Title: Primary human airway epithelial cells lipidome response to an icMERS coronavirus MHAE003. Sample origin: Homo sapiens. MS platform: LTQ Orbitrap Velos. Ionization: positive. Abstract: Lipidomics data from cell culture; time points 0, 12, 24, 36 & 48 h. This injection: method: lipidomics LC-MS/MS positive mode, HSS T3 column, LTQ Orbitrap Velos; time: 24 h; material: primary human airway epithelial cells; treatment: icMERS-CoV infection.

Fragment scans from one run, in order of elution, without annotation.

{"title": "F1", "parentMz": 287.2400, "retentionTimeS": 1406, "data": [[81.1087, 54], [95.1213, 93], [109.1395, 357], [135.0992, 999], [149.1173, 521], [161.1740, 57], [163.1740, 200], [165.1760, 364], [175.1933, 127], [177.1681, 340], [189.1756, 223], [191.2117, 295], [203.1648, 321], [217.2736, 267], [231.2172, 617], [231.8448, 68], [243.2621, 53], [245.2166, 134], [269.3286, 477], [270.2605, 41]]}

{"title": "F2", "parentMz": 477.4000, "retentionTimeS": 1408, "data": [[209.2572, 35], [364.4365, 999], [365.4085, 136], [404.4991, 112], [461.5584, 342], [462.5544, 55]]}

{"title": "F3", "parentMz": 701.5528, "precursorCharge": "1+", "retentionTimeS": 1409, "data": [[311.2997, 51], [433.5197, 91], [447.3103, 64], [562.5753, 67], [588.9142, 161], [589.7666, 276], [600.6677, 55], [607.6578, 61], [615.2916, 91], [616.4885, 56], [625.8269, 116], [638.6266, 93], [639.9074, 60], [640.7162, 201], [641.7526, 434], [642.6127, 89], [643.7267, 999], [644.5489, 83], [645.4880, 57], [655.8670, 69], [656.7472, 174], [661.0599, 90], [665.7816, 239], [674.0242, 51], [683.6359, 407], [684.6962, 269], [691.5499, 58], [693.2822, 78]]}

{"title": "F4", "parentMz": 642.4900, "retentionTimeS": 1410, "data": [[445.5237, 72], [457.5252, 41], [459.5504, 43], [488.7152, 124], [489.5961, 999], [490.5597, 65], [515.6566, 31], [526.6603, 113], [530.6147, 269], [555.6935, 82], [556.6485, 266], [557.6450, 442], [569.6682, 541], [570.6495, 52], [586.6621, 139], [596.8043, 50], [612.6821, 622], [624.6650, 234], [625.6352, 37], [627.6987, 148]]}

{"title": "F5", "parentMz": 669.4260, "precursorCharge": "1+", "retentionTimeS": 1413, "data": [[102.0911, 162], [123.1169, 54], [167.0785, 37], [171.1378, 999], [172.1410, 249], [181.0265, 76], [184.1688, 105], [199.1689, 845], [200.1725, 262], [249.2923, 39], [255.1200, 37], [276.1902, 35], [283.2605, 58], [331.1310, 175], [369.1822, 466], [376.2618, 73], [377.0904, 109], [387.1938, 291], [427.2686, 61], [433.1534, 291], [441.7493, 33], [527.1947, 53], [549.4827, 36], [583.2577, 406], [613.2681, 243], [618.4031, 65], [621.3125, 57], [639.3203, 423]]}

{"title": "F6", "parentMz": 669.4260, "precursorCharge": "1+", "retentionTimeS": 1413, "data": [[171.1855, 204], [199.2222, 357], [200.1524, 87], [369.4144, 82], [427.4624, 129], [463.3940, 80], [476.7182, 118], [518.1662, 537], [519.3423, 78], [537.7499, 69], [557.6520, 144], [571.7001, 112], [583.4398, 172], [584.5069, 61], [595.6773, 85], [606.6165, 72], [609.6284, 241], [610.6764, 151], [611.6594, 189], [613.4943, 999], [618.5467, 167], [619.3171, 75], [624.7629, 77], [639.4949, 999], [642.6096, 73], [651.6937, 350], [652.6778, 86], [653.7874, 78]]}

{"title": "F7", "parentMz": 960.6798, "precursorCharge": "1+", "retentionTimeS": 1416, "data": [[309.3263, 500], [310.0834, 37], [335.3648, 41], [353.3397, 71], [441.4521, 62], [635.5442, 38], [899.7959, 31], [943.0996, 109], [943.9146, 999], [944.7417, 33]]}

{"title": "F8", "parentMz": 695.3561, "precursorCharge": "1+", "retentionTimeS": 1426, "data": [[510.6512, 156], [537.5076, 176], [555.4955, 190], [577.6816, 164], [580.8093, 115], [582.6918, 191], [583.7081, 141], [593.6762, 147], [594.7922, 208], [595.6292, 189], [597.6926, 467], [607.6770, 142], [611.5947, 214], [621.5859, 254], [631.6824, 363], [632.7169, 282], [635.6195, 469], [636.7109, 126], [637.5817, 376], [638.5196, 205], [639.6309, 848], [659.6347, 178], [663.7827, 139], [676.7061, 331], [677.6339, 999], [678.6107, 788], [686.5963, 180], [687.2293, 495]]}

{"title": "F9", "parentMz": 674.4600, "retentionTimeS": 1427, "data": [[133.0859, 72], [164.9198, 54], [184.0731, 999], [223.2034, 53], [311.2566, 54], [311.2979, 46], [311.3199, 41], [360.2383, 47], [455.9774, 66], [562.3981, 76], [616.5414, 218], [617.5475, 105]]}

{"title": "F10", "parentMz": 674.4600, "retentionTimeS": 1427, "data": [[184.1558, 30], [527.4855, 57], [545.4271, 635], [561.6140, 120], [562.5906, 129], [583.5611, 122], [601.3961, 999], [602.2610, 56], [614.6027, 42], [615.6577, 56], [616.7820, 240], [617.6595, 42], [639.5953, 281], [655.7148, 51], [656.8639, 330], [657.6049, 650], [665.5895, 66]]}

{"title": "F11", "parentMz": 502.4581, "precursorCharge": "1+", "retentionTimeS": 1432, "data": [[140.1848, 999], [329.2427, 90], [364.3933, 256], [485.5467, 111]]}

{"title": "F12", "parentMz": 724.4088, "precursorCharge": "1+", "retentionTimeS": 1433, "data": [[270.7737, 166], [323.3206, 337], [368.3454, 167], [415.2835, 183], [450.4809, 169], [493.9318, 157], [539.7517, 268], [610.6224, 226], [618.1205, 234], [625.8061, 288], [626.8879, 349], [637.6228, 505], [638.5984, 194], [639.6240, 163], [647.6482, 274], [648.7158, 168], [661.8870, 276], [663.7920, 204], [665.9124, 202], [675.8026, 242], [679.6937, 288], [681.7450, 305], [698.0360, 189], [705.9613, 230], [706.8868, 999], [707.6555, 505], [715.3000, 334], [716.1964, 204]]}

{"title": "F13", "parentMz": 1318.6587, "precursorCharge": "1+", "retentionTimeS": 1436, "data": [[283.1172, 170], [315.6598, 170], [360.1557, 212], [402.1396, 211], [432.8738, 428], [589.6190, 230], [672.5668, 162], [781.7473, 166], [834.0842, 526], [856.2717, 288], [899.4240, 261], [937.4606, 172], [980.9071, 326], [1002.2755, 248], [1017.2930, 183], [1030.9059, 423], [1089.1067, 298], [1091.7281, 308], [1105.7218, 199], [1120.9927, 400], [1141.3143, 160], [1249.1194, 216], [1279.4774, 484], [1281.9940, 413], [1296.8900, 204], [1299.7998, 999], [1301.2975, 172], [1309.5511, 331]]}

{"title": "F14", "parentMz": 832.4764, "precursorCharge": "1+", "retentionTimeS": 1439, "data": [[195.1305, 383], [196.1835, 999], [267.1845, 73], [281.1252, 108], [339.0228, 75], [355.1759, 492], [356.1564, 115], [429.2274, 73], [503.2391, 169], [559.3899, 100], [577.3990, 93], [659.4576, 293], [660.5588, 180], [683.6608, 143], [693.8602, 103], [694.9207, 104], [697.1591, 82], [700.6692, 79], [719.8326, 147], [720.7732, 550], [737.9465, 107], [745.6078, 386], [773.5654, 107], [783.2020, 202], [791.7932, 255], [814.2682, 206], [814.9974, 420], [815.9119, 259]]}

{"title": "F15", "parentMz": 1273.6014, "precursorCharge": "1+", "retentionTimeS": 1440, "data": [[525.3494, 130], [581.4122, 431], [637.4719, 999]]}

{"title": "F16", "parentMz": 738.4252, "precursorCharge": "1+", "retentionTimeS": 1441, "data": [[259.2644, 79], [284.3517, 325], [431.4268, 131], [445.9524, 56], [517.4677, 62], [532.5298, 65], [593.6226, 72], [626.6607, 177], [637.5147, 547], [638.4916, 340], [639.5254, 999], [640.5574, 58], [651.4644, 75], [664.2140, 60], [675.6786, 158], [678.8964, 98], [680.4174, 87], [686.4954, 113], [693.6699, 145], [694.7261, 87], [697.6575, 190], [703.7253, 96], [705.6821, 127], [706.5172, 56], [708.8894, 97], [719.8798, 72], [720.5989, 385], [721.7029, 196]]}

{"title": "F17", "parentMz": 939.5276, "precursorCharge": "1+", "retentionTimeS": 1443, "data": [[309.3821, 337], [620.3741, 290], [627.6186, 249], [659.6597, 823], [660.5036, 660], [661.7888, 645], [679.7092, 238], [751.9473, 265], [766.9387, 309], [770.8695, 274], [800.9241, 318], [813.9135, 442], [826.9949, 578], [827.9240, 835], [834.3121, 211], [852.1205, 387], [858.2142, 372], [862.2944, 391], [863.7744, 241], [865.9556, 211], [879.9027, 440], [903.7903, 277], [907.0596, 224], [907.8257, 408], [920.8127, 524], [922.1224, 999], [923.0817, 290], [924.7245, 218]]}

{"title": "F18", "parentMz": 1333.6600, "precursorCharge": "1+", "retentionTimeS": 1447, "data": [[262.0276, 226], [367.4166, 360], [394.4508, 203], [656.3660, 220], [697.7328, 382], [698.3605, 270], [726.7440, 255], [772.8662, 183], [784.0441, 324], [857.7172, 432], [887.9702, 221], [980.7146, 334], [998.6696, 369], [1016.1925, 197], [1026.8990, 213], [1035.4727, 487], [1051.9509, 313], [1106.4896, 180], [1123.7990, 241], [1129.8242, 281], [1234.0649, 611], [1241.4122, 375], [1247.5383, 255], [1248.9320, 398], [1250.8330, 182], [1274.1959, 283], [1319.9041, 485], [1321.4928, 999]]}

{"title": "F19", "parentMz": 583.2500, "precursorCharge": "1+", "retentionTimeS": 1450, "data": [[147.1169, 135], [148.1203, 84], [239.0468, 112], [240.0503, 74], [295.1092, 37], [296.1129, 35], [337.0240, 544], [338.0274, 369], [339.0287, 76], [393.0865, 468], [394.0898, 559], [395.0918, 110], [469.1169, 104], [470.1210, 302], [471.1230, 62], [525.1812, 146], [526.1838, 999], [527.1864, 251], [583.2493, 265]]}

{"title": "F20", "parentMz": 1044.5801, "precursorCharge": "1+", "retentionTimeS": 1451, "data": [[353.3443, 35], [525.0347, 33], [571.1569, 35], [594.6432, 46], [659.4673, 59], [660.7010, 80], [675.3027, 41], [713.3672, 39], [723.5908, 95], [725.9320, 85], [743.6348, 35], [759.7888, 77], [773.6987, 40], [870.7527, 38], [877.6973, 72], [892.7274, 48], [926.6991, 44], [933.0688, 90], [941.8812, 36], [958.7118, 51], [966.9729, 39], [970.8706, 74], [971.8002, 63], [1004.0341, 46], [1008.6116, 38], [1009.9375, 113], [1027.1451, 165], [1027.8721, 999]]}

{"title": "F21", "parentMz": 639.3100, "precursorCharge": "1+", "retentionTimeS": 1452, "data": [[393.0864, 39], [394.0890, 75], [395.0914, 67], [526.1835, 138], [527.1858, 315], [582.2455, 223], [583.2488, 999], [639.3116, 165]]}

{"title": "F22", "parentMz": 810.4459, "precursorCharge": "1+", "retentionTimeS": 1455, "data": [[184.1183, 127], [208.1059, 318], [351.3230, 59], [603.7557, 414], [625.6483, 235], [627.6019, 133], [659.5441, 76], [660.5514, 184], [661.6328, 60], [698.1411, 115], [698.7981, 237], [712.8344, 233], [720.9745, 93], [723.7759, 484], [725.8602, 122], [734.7498, 65], [736.6315, 63], [750.7731, 468], [751.7235, 657], [752.8739, 68], [764.8038, 114], [767.6318, 62], [774.5594, 100], [778.7245, 135], [781.0624, 59], [792.9000, 551], [793.7614, 999], [801.9697, 154]]}

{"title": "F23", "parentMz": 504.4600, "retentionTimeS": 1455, "data": [[140.2272, 53], [141.2253, 30], [363.5130, 157], [364.5193, 395], [365.5212, 64], [390.5540, 411], [391.5289, 999], [392.5333, 174], [461.4595, 39]]}

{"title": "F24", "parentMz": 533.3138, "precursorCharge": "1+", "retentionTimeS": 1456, "data": [[107.0834, 53], [140.1427, 85], [143.9665, 54], [166.0372, 68], [177.0647, 57], [263.0000, 50], [265.1771, 126], [319.1118, 60], [377.3030, 290], [378.3049, 315], [382.2093, 63], [392.3230, 162], [419.3001, 247], [420.3035, 999], [421.3114, 198], [447.3738, 60], [476.8661, 62], [525.1478, 67], [529.9132, 59]]}

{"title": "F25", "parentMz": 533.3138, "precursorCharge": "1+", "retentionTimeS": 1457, "data": [[377.4635, 97], [391.4768, 36], [419.4969, 226], [420.4831, 999], [421.4577, 352], [459.5181, 48], [473.6741, 41], [475.7993, 48], [497.6874, 43], [514.5793, 98], [515.5933, 286], [516.4032, 33], [517.5989, 51]]}

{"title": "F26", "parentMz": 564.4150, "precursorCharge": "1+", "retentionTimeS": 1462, "data": [[480.5629, 999], [481.3415, 63], [508.5715, 428], [546.6534, 48]]}

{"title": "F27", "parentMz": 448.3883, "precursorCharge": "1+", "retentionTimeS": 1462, "data": [[336.4057, 999], [337.0336, 81]]}

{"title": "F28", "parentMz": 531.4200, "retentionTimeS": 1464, "data": [[419.4677, 999], [420.2599, 41], [513.5997, 52], [516.6091, 47]]}

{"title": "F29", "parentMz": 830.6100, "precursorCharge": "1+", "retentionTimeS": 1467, "data": [[90.0630, 30], [133.0858, 214], [134.0893, 62], [177.1120, 32], [309.2786, 983], [310.2818, 999], [311.2849, 465]]}

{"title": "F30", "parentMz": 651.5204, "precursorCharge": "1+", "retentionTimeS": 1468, "data": [[184.0732, 645], [185.0767, 85], [480.3579, 127], [508.3522, 59], [564.4154, 999]]}
